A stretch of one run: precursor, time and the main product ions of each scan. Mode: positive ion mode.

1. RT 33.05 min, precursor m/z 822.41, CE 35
804.41  100, 803.65  16, 579.27  11, 786.52  6, 707.60  6, 775.93  4

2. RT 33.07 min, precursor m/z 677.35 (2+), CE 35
658.89  100, 659.81  38, 640.81  32, 575.35  27, 563.95  24, 619.06  21, 562.95  21, 656.98  19, 921.44  14, 630.97  13

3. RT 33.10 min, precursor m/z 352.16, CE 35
334.07  100, 237.13  14, 335.09  14, 309.11  12, 308.13  6, 324.10  6, 310.99  6, 253.01  5

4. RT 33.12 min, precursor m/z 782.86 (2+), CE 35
764.16  100, 765.07  83, 667.22  27, 1179.64  26, 669.12  24, 922.34  24, 741.55  23, 725.11  22, 736.24  20, 757.02  19

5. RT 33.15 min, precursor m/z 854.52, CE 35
837.56  100, 836.65  74, 820.57  20, 794.49  19, 680.47  15, 819.57  14, 835.67  9, 681.45  9, 698.35  8, 777.54  7

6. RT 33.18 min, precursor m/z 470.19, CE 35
328.19  100, 452.14  68, 442.16  21, 309.05  19, 381.20  18, 355.07  17, 424.18  15, 213.11  14, 258.08  13, 337.14  11

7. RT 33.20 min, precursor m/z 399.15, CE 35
328.02  100, 371.11  83, 213.03  41, 381.17  31, 353.09  16, 284.05  15, 301.98  11, 380.52  10, 355.07  7, 312.20  7

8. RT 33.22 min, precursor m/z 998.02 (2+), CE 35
741.50  100, 1095.70  36, 854.51  27, 980.38  26, 742.55  22, 1422.79  20, 792.16  16, 953.53  16, 1024.61  14, 1210.77  14

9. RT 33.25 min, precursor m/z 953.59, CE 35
936.60  100, 724.54  37, 935.63  30, 681.36  22, 741.49  22, 707.43  17, 919.63  13, 567.35  10, 664.49  9, 723.84  7

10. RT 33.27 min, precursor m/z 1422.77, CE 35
1095.70  100, 1210.71  85, 1405.77  39, 1404.85  26, 1193.84  14, 1078.72  11, 1387.79  7, 1388.77  6, 1362.67  6, 724.44  6

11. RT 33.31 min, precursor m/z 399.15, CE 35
328.05  100, 371.10  88, 381.18  40, 213.14  36, 353.11  19, 284.04  15, 380.55  10, 312.05  9, 302.07  9, 355.11  7

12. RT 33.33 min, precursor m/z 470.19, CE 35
328.05  100, 452.13  66, 381.08  21, 309.08  21, 442.15  19, 213.11  14, 257.96  13, 424.12  13, 336.95  11, 355.13  11

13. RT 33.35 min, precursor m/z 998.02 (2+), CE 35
741.49  100, 1095.72  38, 980.84  38, 854.52  28, 1422.79  21, 742.61  21, 953.47  18, 1210.71  14, 1024.51  13, 791.93  13

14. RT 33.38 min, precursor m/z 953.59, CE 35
936.61  100, 724.51  32, 935.55  27, 681.46  25, 741.55  21, 919.66  13, 707.51  13, 664.52  10, 723.89  8, 550.38  7

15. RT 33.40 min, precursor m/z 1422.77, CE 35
1095.68  100, 1210.70  77, 1405.86  44, 1404.72  32, 1193.83  14, 1078.75  11, 724.37  7, 1387.75  6, 741.43  6, 681.64  5

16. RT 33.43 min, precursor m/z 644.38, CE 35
627.43  100, 626.29  45, 610.53  21, 584.36  12, 386.31  9, 567.41  9, 609.64  9, 608.06  7, 403.37  6, 625.34  5

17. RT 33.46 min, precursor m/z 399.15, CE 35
328.12  100, 371.17  100, 381.11  61, 213.00  44, 353.12  19, 284.14  15, 327.37  12, 380.33  11, 312.08  8, 355.16  8

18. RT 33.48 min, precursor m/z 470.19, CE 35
328.13  100, 452.14  62, 442.20  22, 381.02  21, 309.07  20, 424.14  15, 213.14  13, 336.93  11, 355.14  10, 258.10  10

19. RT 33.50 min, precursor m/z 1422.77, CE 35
1095.64  100, 1210.72  87, 1405.84  37, 1404.98  32, 1078.74  11, 1193.90  10, 1193.23  8, 1387.69  7, 1388.86  6, 741.53  5

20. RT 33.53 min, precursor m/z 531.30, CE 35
514.26  100, 513.18  43, 497.24  21, 488.17  15, 471.25  13, 480.30  9, 416.18  9, 496.18  8, 386.23  8, 463.31  8

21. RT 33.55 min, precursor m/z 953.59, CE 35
936.61  100, 724.62  34, 935.37  29, 741.52  19, 681.42  19, 707.53  14, 664.57  9, 567.34  8, 919.74  8, 779.46  5

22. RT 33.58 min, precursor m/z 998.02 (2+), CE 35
741.44  100, 980.72  35, 1095.72  28, 854.58  27, 742.46  22, 1422.78  16, 953.59  15, 1024.41  15, 1210.66  14, 877.31  14

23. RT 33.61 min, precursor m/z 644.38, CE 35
627.48  100, 626.12  49, 610.39  19, 626.81  14, 386.31  13, 584.44  10, 625.44  9, 593.38  8, 549.94  8, 369.14  8

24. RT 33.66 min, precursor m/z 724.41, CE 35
681.47  100, 707.60  94, 706.65  79, 705.80  34, 664.51  23, 680.84  16, 690.42  16, 610.23  15, 687.96  15, 689.40  14

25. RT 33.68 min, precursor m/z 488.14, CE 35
470.13  100, 471.30  17, 356.01  12, 355.10  10, 373.11  10, 425.12  8, 310.07  7, 459.92  6, 241.11  5, 328.23  5

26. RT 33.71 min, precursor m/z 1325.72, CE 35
1095.69  100, 1210.71  61, 1308.77  37, 1307.88  15, 1078.64  11, 1193.68  8, 1290.64  5, 741.42  5

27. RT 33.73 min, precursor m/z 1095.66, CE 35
1078.68  100, 1077.84  34, 724.56  33, 1077.04  22, 741.50  13, 681.41  11, 1060.76  11, 1061.81  11, 707.51  9, 664.40  9

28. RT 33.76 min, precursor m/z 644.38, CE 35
627.46  100, 626.20  44, 610.46  17, 584.45  14, 609.26  10, 625.37  10, 607.96  10, 369.13  8, 386.26  7, 549.88  6

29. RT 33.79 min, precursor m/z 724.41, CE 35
707.39  100, 681.53  89, 706.24  73, 664.50  20, 680.70  16, 609.97  14, 690.44  13, 663.75  12, 687.82  11, 497.31  10

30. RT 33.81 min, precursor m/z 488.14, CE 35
470.20  100, 469.60  24, 471.21  18, 356.13  16, 355.09  12, 373.12  11, 425.02  10, 460.18  9, 389.23  7, 241.08  6

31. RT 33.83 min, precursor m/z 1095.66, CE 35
1078.82  100, 1077.96  73, 1076.97  39, 724.52  33, 1061.61  19, 741.32  14, 707.49  13, 681.37  12, 664.56  10, 1048.87  10

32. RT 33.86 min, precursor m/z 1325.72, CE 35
1095.72  100, 1210.70  68, 1308.68  39, 1307.64  20, 1078.60  13, 1193.82  6, 724.43  5, 1291.82  5, 1291.11  5

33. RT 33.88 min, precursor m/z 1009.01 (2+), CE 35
991.93  100, 991.00  44, 1095.73  44, 922.30  34, 904.43  27, 1210.78  24, 807.42  20, 1096.72  19, 789.36  18, 944.82  17

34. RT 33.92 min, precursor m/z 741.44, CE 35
724.52  100, 723.69  44, 707.47  21, 681.41  18, 706.55  12, 664.52  11, 567.31  10, 531.34  7, 722.90  7, 453.45  6

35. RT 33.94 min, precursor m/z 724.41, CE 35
707.38  100, 681.43  95, 706.14  73, 664.56  24, 690.60  12, 663.47  12, 609.89  11, 687.85  10, 610.62  10, 705.08  9

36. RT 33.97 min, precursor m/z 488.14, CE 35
470.01  100, 471.17  17, 356.06  10, 373.11  10, 355.15  8, 425.12  8, 328.12  6, 460.10  6, 310.05  6, 241.14  4

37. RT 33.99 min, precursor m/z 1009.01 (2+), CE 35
991.85  100, 1095.73  38, 990.89  30, 904.41  27, 922.54  23, 1096.76  20, 1210.77  20, 807.41  14, 789.40  12, 1211.82  10

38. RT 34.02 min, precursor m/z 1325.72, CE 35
1095.64  100, 1210.72  65, 1308.76  49, 1307.63  25, 1078.62  12, 1193.74  10, 1290.70  9, 741.50  5, 1192.78  4, 1289.52  4

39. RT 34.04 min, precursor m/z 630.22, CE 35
612.20  100, 541.13  46, 611.51  43, 584.10  17, 613.20  14, 602.40  14, 488.30  14, 303.11  10, 586.08  10, 594.23  9

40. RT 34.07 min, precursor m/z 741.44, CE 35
724.45  100, 723.38  34, 707.51  16, 681.37  15, 706.64  11, 567.33  10, 664.46  9, 584.38  6, 531.35  6, 514.35  6

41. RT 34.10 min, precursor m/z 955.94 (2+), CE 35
777.40  100, 937.65  86, 938.56  65, 690.38  57, 1116.56  51, 1134.53  41, 1450.68  33, 447.33  33, 890.66  33, 1464.71  24

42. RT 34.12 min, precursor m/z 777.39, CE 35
759.47  100, 758.76  84, 760.37  74, 741.04  37, 633.36  31, 715.33  21, 733.46  20, 447.38  20, 731.03  18, 716.48  16

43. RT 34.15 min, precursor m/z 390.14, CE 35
372.14  100, 373.18  39, 371.37  34, 319.04  32, 362.17  23, 299.01  21, 346.08  12, 389.90  11, 345.04  11, 348.77  10

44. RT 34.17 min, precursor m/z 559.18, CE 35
541.18  100, 328.15  24, 540.35  19, 542.21  19, 531.05  16, 523.06  13, 512.99  12, 469.89  11, 347.19  10, 468.19  10

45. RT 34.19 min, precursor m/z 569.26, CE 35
551.20  100, 328.18  27, 550.39  24, 541.38  18, 470.20  18, 480.23  18, 533.01  17, 552.17  15, 523.22  13, 455.14  11

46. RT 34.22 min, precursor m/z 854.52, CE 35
837.50  100, 836.68  72, 836.07  31, 794.43  20, 819.64  18, 820.60  18, 680.48  12, 681.52  8, 644.58  8, 817.80  8

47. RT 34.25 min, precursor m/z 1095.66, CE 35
1078.60  100, 1077.74  31, 1077.11  30, 724.52  25, 1035.68  14, 707.36  13, 741.54  10, 1061.84  9, 681.58  8, 1059.88  7

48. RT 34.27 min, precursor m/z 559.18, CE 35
541.17  100, 328.16  17, 540.35  13, 542.29  12, 531.24  12, 523.03  11, 512.94  11, 355.17  10, 539.08  9, 515.17  8

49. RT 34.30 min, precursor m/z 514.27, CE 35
497.31  100, 496.13  99, 471.17  33, 480.23  25, 477.96  18, 469.99  15, 463.24  15, 495.17  14, 479.20  13, 454.18  11

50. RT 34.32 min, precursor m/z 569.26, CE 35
551.15  100, 328.11  34, 550.43  33, 541.13  28, 552.07  27, 480.15  19, 470.20  16, 523.25  16, 532.99  16, 474.95  13

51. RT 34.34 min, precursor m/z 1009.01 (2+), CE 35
991.78  100, 1095.64  34, 990.83  29, 922.35  27, 904.35  26, 1210.76  19, 1096.68  17, 807.45  14, 789.35  12, 945.23  10

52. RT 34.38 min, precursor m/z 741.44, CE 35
724.47  100, 723.47  34, 707.42  19, 681.42  15, 664.48  9, 706.42  8, 567.44  7, 453.33  6, 585.38  6, 514.33  6

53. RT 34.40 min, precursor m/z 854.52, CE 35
837.57  100, 836.63  94, 835.95  23, 820.56  21, 819.48  18, 794.53  16, 680.28  14, 531.43  11, 818.19  10, 835.02  9

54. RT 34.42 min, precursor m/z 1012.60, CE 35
994.35  100, 666.47  69, 649.14  34, 779.57  29, 995.66  28, 993.33  27, 762.48  26, 550.36  22, 560.36  22, 638.23  17

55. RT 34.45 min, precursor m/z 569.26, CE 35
551.22  100, 550.47  28, 552.23  27, 328.16  21, 480.16  19, 541.20  19, 532.97  17, 470.24  16, 452.08  13, 548.87  11

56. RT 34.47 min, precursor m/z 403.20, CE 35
386.18  100, 385.08  97, 387.00  34, 384.37  32, 368.17  24, 175.13  18, 359.06  18, 402.97  15, 366.98  11, 388.01  11

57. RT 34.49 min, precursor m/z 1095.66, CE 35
1078.69  100, 1077.42  36, 724.45  16, 707.42  14, 1076.53  13, 681.33  10, 1062.80  9, 1064.96  8, 1075.13  8, 1061.78  8

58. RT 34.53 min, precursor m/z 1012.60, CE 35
994.42  100, 666.53  83, 779.56  40, 649.42  37, 762.51  33, 995.68  31, 550.32  27, 453.23  25, 560.40  22, 802.47  21

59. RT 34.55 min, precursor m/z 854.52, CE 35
836.40  100, 837.56  83, 794.57  17, 819.74  14, 680.43  9, 820.66  9, 817.88  7, 776.24  7, 777.44  7, 698.50  6

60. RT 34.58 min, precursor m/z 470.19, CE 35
452.14  100, 328.08  95, 442.13  29, 453.17  28, 309.08  26, 381.17  22, 424.07  22, 451.43  16, 434.03  14, 258.06  14

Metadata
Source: Homo sapiens
Instrument: Thermo LTQ XL
Fraction: gel slice 5
Method: gel loaded with 175ug_Peptide
Treatment: exercise on treadmill
Material: sweat
This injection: chromatography: Reversed phase; Easy-Spray PepMap 50µm x 150µm, 100Å, 2µm
Title: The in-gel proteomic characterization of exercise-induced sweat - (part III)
